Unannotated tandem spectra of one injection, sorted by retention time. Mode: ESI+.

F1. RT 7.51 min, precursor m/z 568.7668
186.1221 (1000); 284.1233 (732); 201.1215 (413); 397.2113 (266); 312.1545 (255); 369.2072 (225); 496.2577 (124); 279.1702 (119); 214.1215 (117); 330.1653 (113)

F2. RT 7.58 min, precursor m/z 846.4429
437.1924 (1000); 119.0846 (491); 415.2107 (355); 135.0812 (258); 281.1365 (170); 416.2129 (85); 147.0638 (47); 244.1320 (45); 136.0847 (44); 438.2057 (43)

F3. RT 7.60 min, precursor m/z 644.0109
437.1923 (1000); 438.1948 (141); 644.0100 (118); 230.1380 (66); 439.1991 (58); 244.1283 (44); 185.1128 (42); 188.0762 (42); 227.0997 (41); 287.1339 (41)

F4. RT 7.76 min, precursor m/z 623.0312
540.0057 (1000); 623.0322 (850); 477.9887 (366); 558.0164 (312); 393.9713 (230); 475.9938 (220); 455.9870 (173); 415.9724 (142); 413.9773 (125); 541.0077 (97)

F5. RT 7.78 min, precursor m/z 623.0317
540.0051 (1000); 623.0318 (885); 477.9886 (416); 558.0161 (344); 393.9698 (236); 475.9929 (220); 455.9870 (194); 415.9709 (143); 413.9769 (141); 331.9525 (125)

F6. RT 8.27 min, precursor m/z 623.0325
623.0327 (1000); 540.0065 (953); 477.9896 (393); 558.0170 (314); 393.9702 (226); 475.9958 (212); 455.9861 (175); 415.9717 (148); 413.9755 (120); 541.0080 (115)

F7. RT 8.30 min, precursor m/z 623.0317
623.0325 (1000); 540.0062 (961); 477.9891 (407); 558.0167 (350); 393.9716 (251); 475.9932 (240); 455.9874 (202); 413.9765 (164); 415.9725 (156); 331.9535 (151)

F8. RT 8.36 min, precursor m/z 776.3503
203.1008 (1000); 411.1856 (508); 136.0742 (308); 159.0775 (210); 412.1922 (146); 574.2501 (137); 546.2636 (129); 244.1295 (129); 340.1458 (127); 102.0570 (111)

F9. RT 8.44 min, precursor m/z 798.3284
798.3340 (1000); 459.1818 (338); 574.2076 (206); 460.1846 (79); 441.1738 (79); 244.1330 (74); 264.1436 (69); 499.3289 (64); 556.2080 (61); 711.3168 (61)

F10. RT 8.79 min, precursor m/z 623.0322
540.0062 (1000); 623.0308 (909); 477.9890 (420); 558.0169 (335); 475.9928 (265); 455.9871 (225); 393.9695 (203); 413.9763 (155); 415.9716 (143); 331.9514 (124)

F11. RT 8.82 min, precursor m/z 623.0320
540.0062 (1000); 623.0318 (991); 477.9898 (359); 558.0160 (327); 475.9941 (215); 455.9862 (199); 393.9698 (192); 413.9777 (141); 331.9528 (131); 541.0076 (124)

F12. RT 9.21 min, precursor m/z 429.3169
429.3174 (1000); 171.0141 (375); 137.0688 (166); 182.1263 (91); 387.1942 (81); 427.2999 (81); 123.1149 (80); 249.1603 (79); 176.9542 (79); 283.1115 (71)

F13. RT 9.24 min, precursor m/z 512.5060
256.2628 (1000); 283.2618 (616); 512.5052 (343); 284.2632 (134); 257.2632 (104); 255.2327 (59)

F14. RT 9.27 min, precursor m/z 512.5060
256.2624 (1000); 283.2630 (869); 512.5055 (320); 257.2660 (199); 284.2643 (188); 274.2690 (99); 311.2977 (72); 285.2659 (54); 106.0848 (45)

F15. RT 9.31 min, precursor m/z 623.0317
540.0057 (1000); 623.0319 (950); 477.9894 (394); 558.0165 (315); 475.9939 (225); 393.9689 (218); 455.9877 (193); 415.9730 (147); 413.9764 (146); 541.0076 (131)

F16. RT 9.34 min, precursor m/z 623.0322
540.0063 (1000); 623.0320 (938); 477.9902 (357); 558.0165 (345); 393.9709 (238); 475.9930 (208); 455.9878 (192); 415.9726 (142); 413.9786 (133); 331.9538 (122)

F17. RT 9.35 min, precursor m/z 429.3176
429.3166 (1000); 171.0127 (200); 387.1955 (132); 182.1263 (113); 249.1530 (77); 221.1619 (74); 385.1807 (59); 169.1218 (56); 155.0172 (55); 175.1457 (53)

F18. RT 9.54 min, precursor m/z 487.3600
487.3617 (1000); 444.3558 (189); 236.0968 (55); 445.3501 (52); 446.3566 (48); 197.0832 (47); 111.0080 (36); 214.9837 (36); 297.1705 (36); 255.2168 (34)

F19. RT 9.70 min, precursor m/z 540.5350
256.2623 (1000); 311.2945 (992); 540.5361 (925); 282.2826 (512); 284.2947 (483); 283.2625 (418); 257.2629 (350); 312.2936 (167); 299.3048 (130); 299.0561 (86)

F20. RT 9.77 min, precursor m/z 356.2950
312.1881 (1000); 119.0498 (966); 354.3656 (520); 223.1341 (508); 179.0634 (492); 173.0324 (486); 97.0551 (475); 100.0740 (475); 215.1381 (436); 183.1015 (425)

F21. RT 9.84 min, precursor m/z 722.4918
551.3285 (1000); 685.4344 (947); 495.2650 (937); 607.3914 (682); 496.2739 (299); 663.4614 (248); 552.3349 (245); 439.2051 (245); 608.3960 (186); 664.4520 (147)

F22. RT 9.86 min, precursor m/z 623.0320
540.0055 (1000); 623.0312 (979); 477.9889 (356); 558.0168 (327); 393.9701 (236); 455.9870 (221); 475.9934 (206); 413.9760 (148); 415.9725 (147); 331.9539 (111)

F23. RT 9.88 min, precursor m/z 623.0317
540.0070 (1000); 623.0335 (935); 477.9905 (399); 558.0180 (328); 393.9707 (255); 475.9930 (245); 455.9881 (206); 413.9771 (160); 415.9722 (133); 331.9532 (131)

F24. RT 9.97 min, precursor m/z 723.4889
685.4339 (1000); 551.3264 (870); 495.2653 (811); 607.3889 (466); 686.4378 (446); 552.3308 (353); 496.2713 (295); 663.4540 (223); 608.3950 (177); 439.1993 (166)

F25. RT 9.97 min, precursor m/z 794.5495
551.3284 (1000); 607.3887 (872); 495.2675 (613); 663.4557 (447); 552.3268 (292); 132.1025 (277); 608.3931 (207); 496.2701 (139); 664.4642 (130); 129.1032 (113)

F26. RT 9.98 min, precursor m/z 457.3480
457.3497 (1000); 315.1534 (105); 140.0675 (79); 291.0779 (64); 455.2658 (62); 121.1040 (53); 183.0624 (53); 364.1585 (53); 371.1452 (52); 136.0637 (50)

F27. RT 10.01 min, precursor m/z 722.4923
551.3289 (1000); 685.4357 (758); 495.2652 (713); 607.3874 (702); 496.2673 (366); 552.3307 (275); 608.3954 (258); 663.4557 (250); 439.2014 (250); 664.4477 (115)

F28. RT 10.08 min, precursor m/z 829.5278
829.5297 (1000); 166.0941 (76); 310.2794 (67); 124.0869 (45); 309.2858 (32); 827.5422 (29); 165.1093 (27); 244.0986 (22); 255.1499 (21); 369.2109 (21)

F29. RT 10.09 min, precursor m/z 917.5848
917.5797 (1000); 309.2719 (148); 310.2797 (91); 133.0897 (43); 111.0458 (35); 487.1011 (29)

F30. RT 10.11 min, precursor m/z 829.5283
829.5296 (1000); 166.0997 (32); 309.2798 (30); 311.2835 (30); 310.2853 (29); 624.9844 (19); 381.2904 (16); 165.1075 (14); 433.2140 (14); 146.0760 (14)

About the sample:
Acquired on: maXis
Study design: Cutibacterium acnes and Staphylococcus aureus skin bacteria were grown alone and together in BHI medium under anaerobic conditions for several days. Culture supernatants were profiled by LC-MS/MS to find metabolites changed by coculture, alongside medium and analysis blanks.
Medium: BHI broth, anaerobic
Time: day 11
Extract: methanol-water (4:1)
Run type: medium control
Project: C.acnes and S.aureus BHI coculture
Tags: S. aureus, C. acnes, Coculture, skin microorganism
